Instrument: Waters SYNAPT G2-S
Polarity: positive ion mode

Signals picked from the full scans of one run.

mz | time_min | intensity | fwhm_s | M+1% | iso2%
717.3425 | 7.22 | 2.2e3 | 60 | - | -
728.3464 | 7.22 | 2.1e3 | 35 | - | -
803.3706 | 7.22 | 2.0e3 | 17 | - | -
635.3236 | 7.22 | 1.6e3 | 25 | - | -
578.2829 | 7.22 | 1.4e3 | 38 | - | -
517.5126 | 7.29 | 6.1e3 | 30 | - | -
689.6805 | 7.29 | 5.0e3 | 21 | - | -
793.1782 | 7.29 | 4.9e3 | 26 | - | -
517.7620 | 7.29 | 4.4e3 | 39 | - | -
617.3100 | 7.29 | 4.3e3 | 39 | - | -
617.2964 | 7.29 | 3.3e3 | 34 | - | -
690.0148 | 7.29 | 3.1e3 | 25 | - | -
793.5754 | 7.29 | 3.0e3 | 38 | - | -
766.3557 | 7.29 | 2.4e3 | 33 | - | -
770.3658 | 7.29 | 2.4e3 | 30 | - | -
532.2643 | 7.29 | 2.3e3 | 33 | - | -
133.0610 | 7.29 | 2.3e3 | 93 | - | -
747.3840 | 7.29 | 2.1e3 | 21 | - | -
717.3269 | 7.29 | 2.0e3 | 81 | - | -
553.2933 | 7.29 | 2.0e3 | 84 | - | -
640.3322 | 7.29 | 2.0e3 | 17 | - | -
533.2668 | 7.29 | 1.8e3 | 30 | - | -
657.3120 | 7.29 | 1.8e3 | 33 | - | -
828.3892 | 7.29 | 1.6e3 | 21 | - | -
795.3877 | 7.29 | 1.5e3 | 42 | - | -
792.9813 | 7.37 | 5.0e3 | 21 | - | -
755.5613 | 7.37 | 4.1e3 | 17 | - | -
538.2899 | 7.37 | 2.7e3 | 25 | - | -
644.3008 | 7.37 | 2.4e3 | 17 | - | -
803.3970 | 7.37 | 1.8e3 | 30 | - | -
509.2655 | 7.43 | 6.1e3 | 25 | - | -
638.3353 | 7.43 | 2.9e3 | 30 | - | -
626.3146 | 7.43 | 2.5e3 | 72 | - | -
661.8310 | 7.43 | 1.4e3 | 21 | - | -
702.3555 | 7.49 | 8.4e3 | 30 | - | -
629.8218 | 7.49 | 8.1e3 | 21 | 86 | -
719.3536 | 7.49 | 4.3e3 | 42 | - | -
729.3520 | 7.49 | 2.6e3 | 42 | - | -
683.9164 | 7.58 | 7.5e3 | 21 | - | -
723.3679 | 7.58 | 6.9e3 | 34 | - | -
